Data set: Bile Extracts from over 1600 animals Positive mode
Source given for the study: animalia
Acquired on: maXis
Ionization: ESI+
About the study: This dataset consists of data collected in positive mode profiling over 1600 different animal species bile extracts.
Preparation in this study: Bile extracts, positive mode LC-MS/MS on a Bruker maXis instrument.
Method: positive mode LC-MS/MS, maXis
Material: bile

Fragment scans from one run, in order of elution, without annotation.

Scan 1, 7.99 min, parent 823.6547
```
641.6108  5
640.6057  8
464.3488  7
442.3351  8
441.3309  20
424.3238  17
423.3243  70
184.0745  100
140.0715  9
125.0004  6
```

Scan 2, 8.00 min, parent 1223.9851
```
823.6716  8
806.5781  8
780.5434  14
464.3512  18
442.3385  14
441.3325  36
424.3333  24
424.3023  12
423.3213  100
184.0762  18
```

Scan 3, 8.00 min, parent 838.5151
```
781.5476  14
780.5468  21
777.6022  14
776.5825  16
721.4852  23
654.5936  13
597.4940  13
575.4803  10
184.0755  100
146.9863  24
```

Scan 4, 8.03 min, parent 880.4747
```
764.5709  6
577.5269  7
415.0349  8
307.9803  9
306.9783  29
305.9837  100
303.9641  9
184.0758  20
146.9811  7
109.0679  6
```

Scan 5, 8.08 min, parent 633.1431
```
633.1435  100
374.0940  3
357.0819  3
356.0655  4
321.2072  3
299.0138  3
287.0070  7
285.0120  4
225.0609  2
197.0512  3
```

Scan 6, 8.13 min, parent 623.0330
```
623.0320  80
558.0133  25
540.0049  100
477.9897  30
475.9984  19
455.9919  15
415.9656  14
413.9762  18
393.9720  26
331.9547  11
```

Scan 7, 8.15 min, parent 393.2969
```
393.2982  7
341.3353  4
267.2755  4
265.2720  5
264.2731  38
184.0742  65
167.0448  6
150.0274  15
149.0259  100
125.0038  4
```

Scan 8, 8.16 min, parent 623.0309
```
623.0352  93
558.0184  37
540.0052  100
477.9894  50
475.9947  28
455.9818  19
415.9682  16
413.9782  24
393.9680  24
331.9548  22
```

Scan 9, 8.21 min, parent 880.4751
```
880.4761  19
599.5028  8
495.2955  8
307.9783  12
306.9705  15
305.9783  100
303.9739  8
284.0030  7
184.0802  8
146.9847  9
```

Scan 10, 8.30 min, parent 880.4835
```
880.4794  39
307.9746  9
306.9807  36
306.9433  11
305.9800  100
305.8790  8
303.9888  11
184.0789  10
146.9845  11
104.1100  12
```

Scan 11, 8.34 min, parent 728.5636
```
587.5214  5
413.2654  7
393.2854  10
392.2947  15
338.2766  23
337.2683  56
307.2954  6
294.3071  9
184.0729  100
135.0792  5
```

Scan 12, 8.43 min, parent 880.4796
```
307.9664  3
306.9832  9
305.9813  100
303.9808  8
283.0189  3
246.9050  4
184.0737  4
146.9905  7
132.0955  3
104.1068  3
```
